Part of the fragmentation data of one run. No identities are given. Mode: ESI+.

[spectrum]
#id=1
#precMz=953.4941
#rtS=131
 mass/charge  rel_int [%]
-------------------------
     141.105            8
     187.109           48
     199.104           14
     201.127           14
     204.088           12
     227.100           10
     278.153            9
     355.199           12
     355.226            9
     356.211           10
     367.207           18
     371.194           10
     373.207           15
     553.299           27
     599.304           18
     682.350           12
     767.398           17
     953.486          100

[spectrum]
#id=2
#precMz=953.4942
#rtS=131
 mass/charge  rel_int [%]
-------------------------
     169.095           14
     173.092           16
     181.099            7
     187.109           49
     199.110           18
     252.132           11
     254.153           12
     293.016            8
     328.149            8
     355.199           29
     367.200           24
     371.195           10
     401.205           12
     553.300           21
     599.296           11
     682.337            9
     767.389           17
     953.494          100

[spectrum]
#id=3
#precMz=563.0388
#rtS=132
 mass/charge  rel_int [%]
-------------------------
      81.106            7
      98.062            5
     108.039            6
     204.085            7
     207.939            6
     208.063            7
     235.109            6
     293.014          100
     294.017           20
     295.009           14
     311.028           15
     352.987            6
     375.668            7
     432.170            7
     432.414            6
     442.984            6
     510.216            6
     522.215           10

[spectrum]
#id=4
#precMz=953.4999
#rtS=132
 mass/charge  rel_int [%]
-------------------------
     155.098            9
     171.112           22
     181.099           13
     187.108           26
     188.110           11
     199.106           13
     204.084           13
     254.150           10
     293.017           10
     326.167           10
     355.197           21
     553.300           33
     554.301           11
     600.316           14
     617.924           10
     767.398           12
     768.380           13
     953.488          100

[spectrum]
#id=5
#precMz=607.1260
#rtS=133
 mass/charge  rel_int [%]
-------------------------
      85.035           11
     225.959            7
     296.120           14
     296.981            7
     332.935           10
     337.027            7
     337.107          100
     338.113           15
     342.015            7
     366.138           10
     367.209            7
     425.990            7
     429.139            8
     434.026            7
     457.121            7
     496.191            7
     506.926            7
     556.546            7

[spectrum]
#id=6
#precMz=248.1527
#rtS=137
 mass/charge  rel_int [%]
-------------------------
     112.115           14
     120.057           10
     129.140           11
     131.053            6
     155.118           34
     178.073            4
     179.085            3
     207.083            5
     210.069            9
     212.177            4
     225.091          100
     226.096           15
     227.099            3
     227.148           11
     229.203           24
     230.208            5
     240.142            6
     248.152           66

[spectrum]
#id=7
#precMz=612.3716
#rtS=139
 mass/charge  rel_int [%]
-------------------------
     118.087          100
     168.071           11
     216.141           11
     233.130           10
     272.163           10
     323.357            9
     336.180           11
     446.501           13
     453.182           11
     468.174           12
     475.195            9
     495.310           11
     495.397           10
     496.307           20
     497.293           10
     498.315           10
     501.047           10
     530.567           10

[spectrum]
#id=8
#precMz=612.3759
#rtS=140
 mass/charge  rel_int [%]
-------------------------
     118.087          100
     119.098           13
     172.148            8
     211.019           10
     233.990            7
     254.143           10
     305.771            7
     338.049            9
     410.071            8
     411.122            9
     420.055            9
     487.597            8
     495.251            9
     495.297           29
     496.282            9
     519.910            8
     556.059           10
     568.220            7

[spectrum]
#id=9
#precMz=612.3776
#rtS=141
 mass/charge  rel_int [%]
-------------------------
     118.087          100
     119.091            5
     161.034            5
     193.137            5
     295.193            6
     303.036            8
     311.087            6
     323.005            8
     324.142            6
     337.098            8
     353.054            6
     357.009            6
     385.043            8
     426.976            5
     495.294           39
     496.299           15
     504.021            7
     550.155            5

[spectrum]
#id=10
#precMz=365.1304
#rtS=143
 mass/charge  rel_int [%]
-------------------------
     119.049           43
     136.078           82
     137.059           45
     141.096           47
     159.036           57
     169.090           51
     173.093           45
     179.101           61
     187.129           51
     195.051           57
     196.102           51
     207.019           74
     228.855           53
     241.931          100
     258.105           53
     271.090           55
     300.134           51
     339.003           47

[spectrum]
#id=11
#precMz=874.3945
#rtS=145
 mass/charge  rel_int [%]
-------------------------
     155.081            5
     213.123           23
     256.125            7
     257.108            5
     284.089            4
     301.133           10
     371.195           18
     394.177            9
     397.084            5
     402.190            7
     459.201            4
     476.144            5
     485.210            5
     504.207            6
     526.705            4
     671.312           11
     672.314            6
     874.392          100

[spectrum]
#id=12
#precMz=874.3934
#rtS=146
 mass/charge  rel_int [%]
-------------------------
      97.052            8
     169.079           14
     170.076            9
     213.123           67
     256.114            8
     270.149           19
     274.137           11
     291.111           10
     301.132           26
     371.185           13
     372.195           13
     402.175            8
     525.201            8
     588.746            8
     605.250           12
     671.301           11
     672.341           11
     874.389          100

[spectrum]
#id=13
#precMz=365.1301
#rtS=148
 mass/charge  rel_int [%]
-------------------------
     116.068            8
     121.097            8
     138.056           17
     164.071           11
     189.166            9
     190.044            8
     201.013           10
     219.132            7
     238.877            8
     249.183            8
     269.155            8
     284.110            8
     288.085            8
     341.999            8
     348.104           11
     356.832           11
     363.212            8
     365.134          100

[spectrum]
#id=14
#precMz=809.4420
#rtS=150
 mass/charge  rel_int [%]
-------------------------
     138.057            7
     169.100            8
     170.099            8
     171.093            7
     171.112           18
     199.109           30
     211.124           10
     215.140           80
     367.202           32
     383.234           21
     384.231           14
     405.477            7
     581.327            9
     582.535            9
     595.306           10
     684.745           10
     770.195            8
     809.445          100

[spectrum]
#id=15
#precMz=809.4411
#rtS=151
 mass/charge  rel_int [%]
-------------------------
      80.940            8
     171.112           18
     181.097            9
     187.056            9
     199.104           12
     215.136           27
     216.144           13
     233.068            9
     278.151           14
     367.203           47
     383.231           18
     390.095            8
     427.224           13
     432.495           10
     581.340           16
     595.297           13
     618.991            9
     809.441          100

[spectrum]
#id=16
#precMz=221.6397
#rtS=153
 mass/charge  rel_int [%]
-------------------------
      77.037            3
     100.077            4
     107.049          100
     108.053           14
     110.977            3
     117.070            4
     121.064            8
     139.100            6
     149.058            4
     159.968            3
     191.118            3
     199.065            3
     206.119           32
     207.119            3
     213.126            4
     219.112            3

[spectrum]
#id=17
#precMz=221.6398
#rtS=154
 mass/charge  rel_int [%]
-------------------------
      79.055            3
     107.049          100
     108.051            9
     121.066           15
     149.060            4
     206.118           40
     207.125            9
     210.050            3

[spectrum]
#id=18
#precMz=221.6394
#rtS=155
 mass/charge  rel_int [%]
-------------------------
     107.049          100
     108.053            5
     112.111            7
     121.063            8
     124.073            4
     138.046            4
     149.056            9
     163.971            4
     165.091            3
     171.078            4
     173.946            3
     178.121            4
     190.061            4
     192.032            4
     206.122           38
     207.110            4
     214.987            5
     220.095            4

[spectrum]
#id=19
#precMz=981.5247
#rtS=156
 mass/charge  rel_int [%]
-------------------------
     115.084           11
     151.042            9
     171.115           20
     173.133           10
     204.089           11
     205.095           11
     215.146           12
     216.145           14
     279.170            9
     383.234           25
     401.211           16
     581.321           12
     583.344           11
     768.383           10
     873.340           10
     926.750           12
     954.026           10
     981.530          100

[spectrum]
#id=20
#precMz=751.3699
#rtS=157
 mass/charge  rel_int [%]
-------------------------
     126.056           10
     138.055           53
     144.067           11
     168.067           36
     181.103            9
     186.077           21
     189.098            8
     199.105           11
     200.108            8
     204.089           68
     227.174            9
     234.116           11
     295.173            8
     366.139          100
     426.243            8
     450.034            8
     545.294           53
     589.322           18

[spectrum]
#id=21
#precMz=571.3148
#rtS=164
 mass/charge  rel_int [%]
-------------------------
     183.110            8
     205.131            9
     206.117           57
     277.192           20
     294.223           15
     343.233           12
     360.224           11
     405.259           20
     406.236           11
     423.267            9
     425.242           18
     442.273           34
     509.284           13
     553.299            8
     554.310           11
     555.294            8
     569.311           27
     571.319          100

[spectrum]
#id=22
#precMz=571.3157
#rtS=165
 mass/charge  rel_int [%]
-------------------------
     136.080            7
     206.118           60
     275.211            7
     277.187            8
     278.196            8
     294.217            7
     342.218           11
     343.234            8
     360.237           15
     405.257           15
     406.257            9
     423.258           10
     424.272            9
     425.257           11
     442.268           19
     553.296            8
     569.316           15
     571.313          100

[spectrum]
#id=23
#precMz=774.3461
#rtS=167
 mass/charge  rel_int [%]
-------------------------
     190.051            8
     215.156           11
     394.082           11
     460.178           15
     460.223          100
     461.225           37
     494.283            8
     516.081            9
     540.242            8
     547.138            8
     645.203           10
     688.306            8
     689.223            9
     723.400            8
     737.209           10
     770.061            8
     771.466           10
     772.214            9

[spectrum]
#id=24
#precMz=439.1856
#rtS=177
 mass/charge  rel_int [%]
-------------------------
     116.079            6
     137.060            8
     179.000            7
     189.071            5
     201.062            9
     235.083            7
     256.056            7
     277.089            6
     323.068            7
     323.093            8
     324.100            8
     348.652            6
     383.284            6
     406.194            6
     420.189            6
     422.159           19
     424.163            9
     439.192          100

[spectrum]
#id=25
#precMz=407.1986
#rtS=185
 mass/charge  rel_int [%]
-------------------------
      87.048            7
      92.059            8
     111.045           11
     124.078            8
     136.921            7
     163.077            8
     222.126            7
     234.125            7
     239.127            7
     243.120           14
     274.031            7
     290.986            9
     303.267            8
     304.153            7
     320.161            7
     361.141            8
     375.098            9
     407.195          100

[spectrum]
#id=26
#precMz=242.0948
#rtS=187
 mass/charge  rel_int [%]
-------------------------
     122.040           11
     137.060           18
     140.030            6
     164.071            9
     175.003            9
     177.005           14
     183.076            8
     188.052            9
     197.002           10
     200.997            7
     207.120            9
     216.110            9
     219.017            9
     219.990            9
     222.091           14
     223.909            8
     237.015           10
     242.095          100

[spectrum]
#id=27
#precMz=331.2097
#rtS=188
 mass/charge  rel_int [%]
-------------------------
      98.097            2
     122.098            2
     145.067            2
     149.060           47
     150.065            3
     151.107            2
     157.128            2
     165.129            2
     166.088            3
     175.031            3
     176.220            2
     178.970            2
     198.081            2
     271.151            2
     272.085            2
     317.133            2
     329.193            4
     331.211          100

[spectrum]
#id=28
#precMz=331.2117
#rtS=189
 mass/charge  rel_int [%]
-------------------------
      81.075            4
     101.979            3
     140.998            3
     149.060           37
     150.079            3
     172.012            2
     180.103            3
     197.095            3
     199.127            3
     210.106            7
     241.100            3
     257.187            2
     263.066            3
     270.231            4
     285.129            3
     318.128            3
     329.193            7
     331.211          100

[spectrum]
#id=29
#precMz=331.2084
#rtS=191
 mass/charge  rel_int [%]
-------------------------
     149.058           90
     150.066            8
     199.125            7
     209.104           21
     210.102            8
     212.100            7
     227.121           11
     241.098           17
     255.111           28
     261.087            8
     283.106            5
     287.099            5
     300.673            5
     301.117           20
     305.905            5
     329.193            6
     329.239            6
     331.212          100

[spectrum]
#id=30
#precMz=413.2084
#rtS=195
 mass/charge  rel_int [%]
-------------------------
      96.072           11
     124.076           10
     138.090            9
     145.029           25
     147.061            9
     177.055          100
     178.060           21
     225.240            9
     237.159           35
     238.167           11
     263.133           11
     265.089            9
     285.124           10
     293.081           11
     294.025            9
     325.111           47
     411.230           16
     413.203           70

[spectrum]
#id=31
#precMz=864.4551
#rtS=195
 mass/charge  rel_int [%]
-------------------------
     126.052           37
     138.055           39
     167.085            9
     168.066           45
     186.076           23
     199.078           10
     204.089           76
     227.178           21
     312.192           18
     366.143          100
     367.144           19
     641.357           11
     658.400           13
     659.296            9
     659.395           11
     718.904            9
     721.231            9
     783.924           11

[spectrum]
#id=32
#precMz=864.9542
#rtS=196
 mass/charge  rel_int [%]
-------------------------
     126.057           38
     127.041           14
     138.055           96
     168.067           31
     169.067           12
     199.111           11
     199.178            9
     204.088           45
     217.210           10
     294.181           11
     366.142          100
     367.149            9
     495.378           13
     527.277            8
     658.365           33
     731.277           15
     764.361            9
     861.225            8

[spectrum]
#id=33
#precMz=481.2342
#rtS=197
 mass/charge  rel_int [%]
-------------------------
     124.077            6
     138.093            5
     143.106            5
     161.146            5
     166.083            5
     166.103            6
     301.220            5
     310.205            5
     317.214            7
     321.100            5
     334.215           10
     335.015            6
     337.105            6
     362.149            7
     390.125            6
     402.174            7
     468.965            5
     481.234          100

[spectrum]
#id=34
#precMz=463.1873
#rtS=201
 mass/charge  rel_int [%]
-------------------------
      95.085            7
     116.008            7
     147.886            7
     171.086            8
     181.795            6
     197.101            7
     285.161           11
     344.174            9
     356.374            8
     356.429            7
     360.219            7
     361.139            9
     364.949            7
     420.676            6
     446.193            9
     460.257            9
     461.257           10
     463.183          100

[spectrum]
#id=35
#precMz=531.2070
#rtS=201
 mass/charge  rel_int [%]
-------------------------
     157.084            9
     177.024            8
     185.085            9
     199.024           17
     204.135            9
     251.039            9
     261.183            9
     265.073           10
     277.063            9
     302.145            9
     334.934           10
     355.157            8
     375.054           22
     430.710           13
     459.114            9
     480.125            9
     529.299           10
     531.205          100

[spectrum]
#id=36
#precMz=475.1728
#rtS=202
 mass/charge  rel_int [%]
-------------------------
     170.095            3
     198.115            4
     211.123            4
     212.129            4
     213.140            3
     215.138            4
     225.105            8
     239.120            5
     271.143           17
     299.140          100
     300.143           21
     301.139            5
     307.111            3
     320.966            3
     412.216            3
     472.997            3
     475.174           51

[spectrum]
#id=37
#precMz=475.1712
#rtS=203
 mass/charge  rel_int [%]
-------------------------
      84.082            4
     161.063            5
     197.110            6
     209.118            5
     211.122            6
     225.105            5
     235.172            4
     240.102            5
     241.136            5
     271.144            8
     284.118            7
     285.093            5
     299.140          100
     300.148           19
     301.123            6
     329.769            5
     466.228            6
     475.175           44

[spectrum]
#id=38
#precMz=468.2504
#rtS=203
 mass/charge  rel_int [%]
-------------------------
     121.090            4
     140.069            4
     145.065            5
     159.027            5
     211.124           15
     212.124            4
     226.079            4
     271.148            9
     285.162           15
     286.163           10
     343.169           10
     344.176          100
     345.177           18
     346.178            5
     376.161            6
     413.888            4
     451.798            5
     468.257           39

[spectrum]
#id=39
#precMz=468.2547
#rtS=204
 mass/charge  rel_int [%]
-------------------------
      86.094            9
     152.996            8
     159.014            8
     197.008           10
     211.121           12
     225.142           14
     269.132           15
     270.132           10
     272.151            8
     285.160           74
     326.154            9
     337.107            8
     343.169           16
     344.173           81
     345.173           15
     366.101            8
     429.767           11
     468.252          100

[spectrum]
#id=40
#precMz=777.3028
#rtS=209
 mass/charge  rel_int [%]
-------------------------
     462.922            3
     463.187          100
     464.189           34
     465.186           11

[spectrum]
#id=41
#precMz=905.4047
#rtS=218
 mass/charge  rel_int [%]
-------------------------
     157.056            5
     175.037            7
     209.111            7
     218.052            5
     234.929            6
     291.166            6
     316.084            7
     325.110            5
     340.881            6
     431.170            8
     526.995            5
     636.617            7
     647.752            5
     705.653            8
     744.206            5
     877.998            6
     889.350            6
     905.408          100

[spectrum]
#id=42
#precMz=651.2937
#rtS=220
 mass/charge  rel_int [%]
-------------------------
     167.076           16
     177.058           11
     192.083            9
     201.056           15
     204.087           39
     213.058           16
     300.261           11
     331.061            9
     335.087           25
     337.105          100
     338.109           42
     355.123           10
     367.121           26
     369.130           10
     385.137           10
     443.249           11
     506.108            9
     651.292           30

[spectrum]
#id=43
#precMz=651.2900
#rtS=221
 mass/charge  rel_int [%]
-------------------------
     204.090           21
     244.852            6
     255.140            6
     263.262            7
     301.176            7
     303.113            6
     335.084            6
     337.050            6
     337.105          100
     338.070            7
     338.110           13
     355.127            6
     362.925            7
     374.102            8
     422.867            6
     437.962            6
     442.105            6
     649.308            7

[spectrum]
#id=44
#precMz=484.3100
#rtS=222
 mass/charge  rel_int [%]
-------------------------
     120.082           16
     132.080            8
     186.132            8
     223.055            9
     247.084            7
     264.954            7
     283.104           11
     289.123            8
     337.105           13
     338.118            9
     352.990            7
     362.665            8
     411.185            8
     466.967            8
     477.001            7
     482.103            8
     482.217           18
     484.310          100

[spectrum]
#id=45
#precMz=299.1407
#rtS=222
 mass/charge  rel_int [%]
-------------------------
      97.093           17
     124.071            7
     134.098            7
     147.082           13
     168.015            7
     169.079            7
     169.126            7
     179.104            7
     189.013            9
     195.096           10
     219.068            7
     226.075            8
     241.128            9
     266.184            7
     271.143           20
     277.119            7
     277.141            7
     299.143          100

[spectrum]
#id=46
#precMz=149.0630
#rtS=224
 mass/charge  rel_int [%]
-------------------------
      95.046            6
     105.037           12
     130.090           13
     149.061          100

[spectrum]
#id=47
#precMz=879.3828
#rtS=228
 mass/charge  rel_int [%]
-------------------------
     145.032           24
     161.061            8
     177.057          100
     178.059           16
     203.075           10
     248.129           18
     291.067           11
     295.099           14
     323.096           42
     341.107           11
     411.191           22
     412.213           14
     439.187           44
     615.234           21
     616.233           13
     674.061            8
     877.279           10
     879.392           51

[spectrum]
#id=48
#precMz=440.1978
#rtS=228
 mass/charge  rel_int [%]
-------------------------
     125.080            5
     145.026           26
     152.058            6
     177.055          100
     178.057            8
     186.060            5
     193.041            5
     202.068            5
     214.042            7
     256.061            5
     318.924            6
     323.095            7
     329.113            7
     338.931            7
     385.819            6
     399.186            6
     438.177            7
     438.268            6

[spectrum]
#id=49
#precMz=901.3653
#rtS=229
 mass/charge  rel_int [%]
-------------------------
     177.057           15
     205.118            7
     235.160            6
     255.108            6
     267.000            6
     294.202            6
     359.163            7
     487.187           11
     595.201            7
     628.126            6
     647.755            7
     675.719            7
     694.655            8
     711.169            6
     772.133            6
     899.183            6
     899.356           10
     901.373          100

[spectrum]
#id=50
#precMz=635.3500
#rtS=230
 mass/charge  rel_int [%]
-------------------------
     191.020           17
     279.138           14
     301.128           18
     339.134           15
     342.920           14
     346.194           19
     358.161           22
     373.669           15
     387.197          100
     388.197           20
     464.214           21
     475.209           14
     510.257           20
     511.277           29
     512.273           30
     582.292           13
     589.301           38
     615.257           12

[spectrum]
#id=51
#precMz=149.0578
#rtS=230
 mass/charge  rel_int [%]
-------------------------
      88.956            9
      99.003            4
     105.033           14
     141.001            4
     149.060          100

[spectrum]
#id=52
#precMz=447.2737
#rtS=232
 mass/charge  rel_int [%]
-------------------------
     119.092            8
     121.081           11
     138.071           11
     192.149            6
     215.139            7
     221.107           10
     229.170            8
     257.186            7
     271.113           11
     281.237            6
     289.182            6
     367.104            7
     379.184            7
     405.091            8
     413.219           10
     424.119            6
     445.162            8
     447.279          100

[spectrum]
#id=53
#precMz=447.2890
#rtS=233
 mass/charge  rel_int [%]
-------------------------
     133.089            8
     134.105           10
     149.025            8
     216.031            7
     231.173            8
     253.185           13
     257.132           11
     291.197            7
     292.172            7
     324.140           12
     343.088            8
     363.731            9
     385.171            8
     389.129            8
     402.254            7
     411.344            8
     435.662            7
     447.293          100

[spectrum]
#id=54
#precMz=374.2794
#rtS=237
 mass/charge  rel_int [%]
-------------------------
     107.084            6
     131.082            6
     133.104            6
     143.082            6
     149.050            6
     149.129            6
     171.111            5
     187.151            7
     194.084            5
     227.181            6
     245.152           10
     263.186            7
     288.937            6
     320.205            6
     338.264            7
     355.266          100
     356.269           39
     374.275           17

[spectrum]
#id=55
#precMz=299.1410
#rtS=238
 mass/charge  rel_int [%]
-------------------------
     100.116            6
     160.074            5
     173.111            6
     184.099            6
     196.110            6
     197.078            8
     197.124            6
     211.127           11
     212.091            6
     226.102           11
     238.116            8
     260.114            6
     271.148           14
     274.785            6
     283.103            6
     285.167            5
     290.146            7
     299.144          100

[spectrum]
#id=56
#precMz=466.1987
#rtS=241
 mass/charge  rel_int [%]
-------------------------
     269.125            8
     285.128           14
     287.133            8
     291.082           10
     301.191            8
     332.145           11
     343.139           11
     344.174           10
     345.191           11
     348.161            9
     368.304           10
     379.292           10
     391.159            8
     392.164            9
     406.177           17
     429.298           14
     463.290           17
     466.201          100

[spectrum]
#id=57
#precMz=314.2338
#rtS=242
 mass/charge  rel_int [%]
-------------------------
      85.029           26
      87.037            5
     105.035           16
     149.061          100
     150.066           14
     153.135            5
     171.142            4
     197.081            4
     211.133            4
     253.145            5
     255.161            4
     256.924            3
     286.064            3
     289.307            4
     291.137            5
     304.138            3
     312.217           14
     314.236           74

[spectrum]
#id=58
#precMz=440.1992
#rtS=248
 mass/charge  rel_int [%]
-------------------------
     124.075            6
     144.072            4
     145.028           15
     146.032            6
     150.068            6
     155.107            4
     177.055          100
     231.179            4
     265.141            4
     266.050            6
     293.044            4
     293.081            5
     294.083            4
     308.072           16
     315.929            4
     351.089           10
     353.200            4
     383.299            4

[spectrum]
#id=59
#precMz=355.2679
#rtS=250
 mass/charge  rel_int [%]
-------------------------
      81.071            5
      93.069           15
     101.059            5
     119.091            7
     121.104           10
     131.082            4
     145.106           10
     147.114            6
     155.109            6
     157.100            6
     159.116           11
     161.136            6
     171.116            5
     173.131            6
     199.147            8
     249.221            5
     353.263            5
     355.265          100

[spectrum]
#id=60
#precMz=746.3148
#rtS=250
 mass/charge  rel_int [%]
-------------------------
     238.125            5
     253.136            9
     297.124           86
     298.125           17
     299.144            9
     316.160            5
     357.227            5
     358.146            7
     465.224            6
     497.183            5
     529.333            6
     556.267            5
     567.149            6
     583.190            8
     583.259          100
     584.259           35
     742.755            6
     746.317           29

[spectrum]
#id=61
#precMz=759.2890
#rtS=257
 mass/charge  rel_int [%]
-------------------------
     198.091           11
     270.136           10
     297.124           45
     339.147           10
     452.213           11
     462.197           12
     463.207           17
     495.219           11
     524.229           10
     552.294           10
     583.263           17
     584.250           24
     638.241           11
     690.428           12
     741.266           10
     742.272           10
     752.057           11
     759.297          100

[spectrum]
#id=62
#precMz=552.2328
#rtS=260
 mass/charge  rel_int [%]
-------------------------
     175.151            7
     269.106            8
     357.281            8
     395.228           27
     413.239           44
     414.243           20
     431.249           27
     438.303            8
     449.258            9
     493.140            7
     493.197           15
     498.324            7
     511.201           44
     512.198           11
     527.209           11
     529.216          100
     530.221           25
     531.223           17

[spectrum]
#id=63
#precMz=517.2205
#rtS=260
 mass/charge  rel_int [%]
-------------------------
     133.089            9
     142.081            7
     142.939          100
     155.045            8
     157.135            7
     217.130           12
     224.102            7
     251.028            8
     301.150           10
     366.950            8
     374.237           11
     389.062           10
     413.268            8
     437.151            7
     471.567           10
     498.192            8
     515.273            9
     517.225           48

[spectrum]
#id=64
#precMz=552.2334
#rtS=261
 mass/charge  rel_int [%]
-------------------------
     269.105            8
     395.232           45
     396.236            8
     413.238           61
     414.240            8
     431.252           27
     432.252           10
     450.262            6
     493.192           31
     494.196            5
     495.174            5
     498.327            6
     511.207           39
     512.218           10
     529.217          100
     530.221           29
     531.220           13
     552.232            7

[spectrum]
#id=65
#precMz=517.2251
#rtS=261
 mass/charge  rel_int [%]
-------------------------
      76.040           10
     115.078            6
     142.940          100
     144.944            5
     147.042            5
     159.108            5
     160.953            8
     190.955            6
     199.156            8
     208.118            5
     223.123            6
     277.049            7
     311.276            6
     419.267            7
     440.286            5
     463.878            5
     469.047            6
     517.220           64

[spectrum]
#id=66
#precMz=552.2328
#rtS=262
 mass/charge  rel_int [%]
-------------------------
     161.129            5
     331.159            5
     395.233           17
     396.233            8
     413.242           55
     414.246           21
     431.249           42
     432.249            9
     449.260            6
     493.197           34
     494.212            6
     511.207           32
     512.215            9
     513.211            5
     529.218          100
     530.216           27
     531.226           11
     552.232            5

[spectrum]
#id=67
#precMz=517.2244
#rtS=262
 mass/charge  rel_int [%]
-------------------------
     113.056            5
     138.064            5
     142.941          100
     156.096            6
     161.127            5
     203.043            5
     207.073            7
     209.125            5
     209.152            5
     228.187            5
     239.183            6
     265.223            5
     357.280           14
     382.923            5
     422.320            6
     502.945            5
     515.244            7
     517.220           60

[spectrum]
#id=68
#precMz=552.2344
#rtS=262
 mass/charge  rel_int [%]
-------------------------
     136.923            7
     172.944            4
     269.108            5
     349.065            6
     395.230           33
     396.225            9
     413.240           53
     414.244            7
     431.246           31
     432.256            6
     493.198           37
     494.198           12
     511.199           34
     512.213           14
     529.215          100
     530.220           20
     531.222           13
     552.233            5

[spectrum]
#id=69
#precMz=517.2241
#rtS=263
 mass/charge  rel_int [%]
-------------------------
     108.092            5
     124.084            6
     142.939          100
     174.979            5
     177.171            5
     187.038            6
     248.902            7
     268.180            6
     273.119            6
     352.994            5
     357.280            8
     381.074            5
     477.041            5
     485.343            6
     486.223            5
     515.315           11
     515.373            8
     517.222           69

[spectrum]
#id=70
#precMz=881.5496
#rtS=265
 mass/charge  rel_int [%]
-------------------------
     147.119            5
     159.120            6
     161.132            6
     319.243            6
     337.256           16
     355.219            5
     355.266           77
     356.259           11
     373.226            4
     373.274          100
     374.283           21
     391.286           19
     392.294            5
     409.133            4
     409.297           56
     410.307           17
     411.315            4
     783.597            5

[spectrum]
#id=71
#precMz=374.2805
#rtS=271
 mass/charge  rel_int [%]
-------------------------
     145.102            6
     159.118            6
     171.118            3
     185.134            4
     199.150            6
     213.165            6
     227.181            4
     239.181           10
     245.156            8
     254.205            6
     273.187            3
     337.255            6
     355.266          100
     356.270           30
     357.272            4
     374.280           10

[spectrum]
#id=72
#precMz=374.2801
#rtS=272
 mass/charge  rel_int [%]
-------------------------
     145.103            5
     159.119            5
     171.118            3
     185.134            4
     199.150            5
     213.166            7
     227.181            4
     239.182           11
     245.156            8
     254.205            6
     273.187            4
     337.256            6
     355.266          100
     356.270           30
     357.273            4
     374.281            9

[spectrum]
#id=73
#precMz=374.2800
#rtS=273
 mass/charge  rel_int [%]
-------------------------
     119.087            3
     145.103            6
     159.118            6
     171.118            4
     185.135            4
     199.150            6
     213.166            7
     227.182            4
     239.182           11
     245.156            8
     254.205            6
     255.210            3
     273.186            4
     337.255            6
     355.266          100
     356.269           29
     357.273            3
     374.280           10

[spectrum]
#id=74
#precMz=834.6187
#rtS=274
 mass/charge  rel_int [%]
-------------------------
     199.149            4
     245.156            5
     337.253            4
     355.267          100
     356.268           23
     373.277           57
     374.279           17
     391.289            4
     426.323           45
     427.327           12
     431.280           92
     432.283           12
     449.293            6
     632.421            7
     817.589           27
     818.589           12
     819.593            6
     834.627            4

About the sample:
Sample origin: Homo sapiens
Acquired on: impact
Study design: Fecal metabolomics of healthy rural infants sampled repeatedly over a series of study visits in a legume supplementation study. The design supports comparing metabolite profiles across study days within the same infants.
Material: feces
Method: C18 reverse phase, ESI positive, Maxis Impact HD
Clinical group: healthy
Extract: ethanol-water (9:1)
Time: day 6
Dataset: Malawi Legume Study
